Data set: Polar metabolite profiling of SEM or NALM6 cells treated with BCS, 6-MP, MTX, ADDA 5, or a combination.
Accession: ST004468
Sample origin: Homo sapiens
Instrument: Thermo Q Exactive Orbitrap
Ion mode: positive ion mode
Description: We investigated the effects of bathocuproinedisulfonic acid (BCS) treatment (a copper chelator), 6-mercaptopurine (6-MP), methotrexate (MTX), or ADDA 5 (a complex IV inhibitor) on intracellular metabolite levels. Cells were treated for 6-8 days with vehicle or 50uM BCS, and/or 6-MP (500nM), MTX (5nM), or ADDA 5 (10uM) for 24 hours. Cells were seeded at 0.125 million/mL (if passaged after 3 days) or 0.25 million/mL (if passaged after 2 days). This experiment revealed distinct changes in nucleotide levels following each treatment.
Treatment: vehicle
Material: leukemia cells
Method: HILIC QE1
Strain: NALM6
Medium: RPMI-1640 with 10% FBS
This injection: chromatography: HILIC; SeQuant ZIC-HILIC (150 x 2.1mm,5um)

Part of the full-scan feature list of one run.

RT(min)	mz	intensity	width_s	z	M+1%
0.59	123.040	7.3e4	15	-	-
0.59	234.917	6.8e4	83	-	-
0.59	168.011	6.2e4	21	-	-
0.59	178.050	6.0e4	13	-	-
0.59	357.171	5.1e4	25	-	-
0.59	471.269	4.7e4	15	-	-
0.61	788.614	1.6e5	9	-	-
0.61	327.008	7.8e4	13	-	-
0.61	130.159	5.4e4	18	-	-
0.61	142.061	5.1e4	9	-	-
0.64	123.936	5.9e4	19	-	-
0.64	169.097	5.8e4	24	-	-
0.64	399.346	5.2e4	13	-	-
0.64	201.123	4.5e4	13	-	-
0.64	145.097	4.1e4	12	-	-
0.66	110.060	5.3e4	31	-	-
0.69	125.093	2.9e5	10	-	-
0.69	219.135	7.0e4	19	-	-
0.69	152.107	6.3e4	9	-	-
0.71	121.028	5.5e4	24	-	-
0.73	88.112	7.3e4	27	-	-
0.73	123.040	5.3e4	15	-	-
0.73	175.123	4.4e4	7	-	-
0.76	124.066	8.3e4	12	-	-
0.76	197.122	6.3e4	19	-	-
0.76	219.174	5.9e4	16	-	-
0.78	313.143	1.0e5	87	-	-
0.78	432.387	7.0e4	20	-	-
0.78	139.098	5.0e4	6	-	-
0.81	98.074	7.0e4	10	-	-
0.81	184.133	4.9e4	12	-	-
0.81	220.119	4.8e4	12	-	-
0.81	140.071	4.1e4	12	-	-
0.83	367.005	4.8e4	33	-	-
0.86	315.174	7.4e4	19	-	-
0.86	363.010	7.1e4	13	-	-
0.86	127.086	6.0e4	16	-	-
0.88	202.144	8.0e4	44	-	-
0.88	136.076	5.8e4	39	-	-
0.88	123.091	4.8e4	12	-	-
0.88	198.017	4.5e4	19	-	-
0.91	168.069	5.4e4	15	-	-
0.91	142.097	5.3e4	15	-	-
0.93	278.247	9.2e4	26	-	-
0.93	118.122	6.1e4	21	-	-
0.93	167.106	5.3e4	19	-	-
0.96	136.050	1.0e5	26	-	-
0.96	289.248	5.3e4	25	-	-
0.96	295.119	4.6e4	15	-	-
0.98	512.285	9.0e4	54	-	-
0.98	135.055	7.2e4	26	-	-
0.98	360.238	5.2e4	13	-	-
0.98	75.093	4.3e4	14	-	-
1.01	464.373	9.5e4	45	-	-
1.01	175.148	9.3e4	71	-	-
1.01	459.415	9.1e4	42	-	-
1.01	142.123	8.5e4	93	-	-
1.01	339.160	7.6e4	9	-	-
1.01	152.047	7.4e4	45	-	-
1.01	188.128	6.5e4	26	-	-
1.01	440.943	6.3e4	11	-	-
1.01	564.223	5.8e4	17	-	-
1.01	314.341	5.0e4	17	-	-
1.01	399.394	4.9e4	21	-	-
1.03	140.045	8.0e4	12	-	-
1.03	462.209	7.2e4	11	-	-
1.03	399.178	6.7e4	29	-	-
1.03	477.166	6.5e4	16	-	-
1.03	176.082	5.8e4	31	-	-
1.03	82.048	5.6e4	19	-	-
1.03	171.047	4.3e4	21	-	-
1.06	144.065	7.1e4	53	-	-
1.06	288.114	5.7e4	21	-	-
1.09	505.260	4.0e4	16	-	-
1.12	168.011	5.6e4	13	-	-
1.12	308.167	5.0e4	16	-	-
1.14	186.185	4.5e4	11	-	-
1.17	126.093	4.1e5	39	-	-
1.17	87.055	1.5e5	49	-	-
1.17	181.108	1.1e5	26	-	-
1.17	142.061	9.8e4	52	-	-
1.17	101.066	8.0e4	21	-	-
1.17	151.021	7.2e4	67	-	-
1.17	152.070	7.0e4	10	-	-
1.17	96.068	6.9e4	23	-	-
1.17	302.247	6.5e4	15	-	-
1.17	765.575	6.3e4	21	-	-
1.17	280.162	5.7e4	20	-	-
1.17	449.366	5.6e4	31	-	-
1.20	358.183	9.6e4	47	-	-
1.20	124.732	6.9e4	10	-	-
1.20	168.065	6.4e4	42	-	-
1.20	295.119	5.6e4	18	-	-
1.20	112.095	5.6e4	18	-	-
1.20	72.044	4.9e4	13	-	-
1.20	95.024	4.9e4	10	-	-
1.20	420.116	4.4e4	21	-	-
1.22	163.133	5.0e4	11	-	-
1.22	124.108	4.2e4	13	-	-
1.25	124.072	1.6e5	41	-	-
1.25	124.111	7.7e4	28	-	-
1.25	329.004	7.5e4	36	-	-
1.25	166.013	5.9e4	11	-	-
1.25	178.050	5.3e4	8	-	-
1.25	154.990	5.1e4	15	-	-
1.25	175.123	5.0e4	24	-	-
1.25	123.040	4.5e4	13	-	-
1.28	124.097	1.7e5	24	-	-
1.28	315.174	6.1e4	10	-	-
1.28	78.956	4.7e4	40	-	-
1.28	264.159	3.9e4	15	-	-
1.30	154.097	5.6e4	21	-	-
1.33	136.050	9.6e4	33	-	-
1.33	245.072	7.6e4	51	-	-
1.36	431.384	2.7e5	28	-	-
1.36	147.091	1.8e5	64	-	-
1.36	237.196	1.0e5	54	-	-
1.36	665.459	9.9e4	36	-	-
1.36	144.138	9.9e4	78	-	-
1.36	399.394	8.9e4	36	-	-
1.36	161.107	8.7e4	21	-	-
1.36	266.172	8.6e4	31	-	-
1.36	314.196	8.5e4	39	-	-
1.36	133.060	8.3e4	21	-	-
1.36	140.126	7.4e4	20	-	-
1.36	227.175	5.6e4	26	-	-
1.36	184.133	5.4e4	18	-	-
1.36	462.209	5.2e4	11	-	-
1.36	222.094	4.7e4	10	-	-
1.36	318.227	4.2e4	15	-	-
1.39	140.107	5.7e4	16	-	-
1.41	212.164	1.1e5	83	-	-
1.41	73.076	8.0e4	20	-	-
1.41	166.013	4.5e4	7	-	-
1.44	124.098	1.6e5	36	-	-
1.44	124.111	8.0e4	24	-	-
1.44	161.096	6.1e4	11	-	-
1.44	215.139	6.0e4	36	-	-
1.44	130.086	6.0e4	32	-	-
1.44	370.331	5.4e4	8	-	-
1.44	318.191	5.0e4	20	-	-
1.47	124.051	3.3e5	11	-	-
1.47	259.088	1.6e5	41	-	-
1.47	124.732	1.4e5	20	-	-
1.47	123.446	1.3e5	15	-	-
1.47	160.097	7.8e4	55	-	-
1.47	186.076	6.4e4	16	-	-
1.49	144.927	4.4e5	90	-	-
1.49	435.219	4.2e5	59	-	-
1.49	203.062	3.5e5	94	-	-
1.49	350.157	2.3e5	80	-	-
1.49	160.901	1.6e5	8	-	-
1.49	305.141	1.2e5	41	-	-
1.49	309.227	1.0e5	39	-	-
1.49	300.216	1.0e5	28	-	-
1.49	260.185	1.0e5	55	-	-
1.49	100.076	8.3e4	41	-	-
1.49	156.102	8.3e4	53	-	-
1.49	188.128	8.0e4	28	-	-
1.49	477.166	7.5e4	20	-	-
1.49	243.057	7.1e4	36	-	-
1.49	396.998	6.7e4	41	-	-
1.49	320.177	6.6e4	15	-	-
1.49	205.191	5.8e4	13	-	-
1.49	219.135	4.8e4	8	-	-
1.52	328.109	5.3e5	85	-	-
1.52	506.257	4.5e5	89	1	28
1.52	438.220	4.0e5	33	-	-
1.52	461.358	3.7e5	49	1	22
1.52	378.169	3.2e5	71	-	-
1.52	410.374	2.3e5	55	-	-
1.52	370.167	2.2e5	39	-	-
1.52	143.039	1.8e5	34	-	-
1.52	138.091	1.7e5	59	-	-
1.52	282.115	1.7e5	28	-	-
1.52	150.127	1.6e5	58	-	-
1.52	286.248	1.5e5	23	-	-
1.52	178.159	1.4e5	61	-	-
1.52	250.177	1.4e5	62	-	-
1.52	534.295	1.4e5	23	-	-
1.52	210.196	1.3e5	54	-	-
1.52	164.143	1.2e5	24	-	-
1.52	385.204	1.2e5	33	-	-
1.52	343.147	1.1e5	36	-	-
1.52	171.047	1.0e5	16	-	-
1.52	186.095	1.0e5	41	-	-
1.52	274.274	1.0e5	57	-	-
1.52	326.105	9.7e4	15	-	-
1.52	200.128	9.4e4	55	-	-
1.52	244.154	9.4e4	39	-	-
1.52	456.231	9.1e4	11	-	-
1.52	399.250	8.7e4	70	-	-
1.52	142.097	8.5e4	42	-	-
1.52	237.169	8.5e4	49	-	-
1.52	139.086	8.5e4	20	-	-
1.52	329.005	8.3e4	21	-	-
1.52	399.346	8.3e4	24	-	-
1.52	255.111	7.9e4	31	-	-
1.52	416.263	7.7e4	29	-	-
1.52	146.980	7.6e4	26	-	-
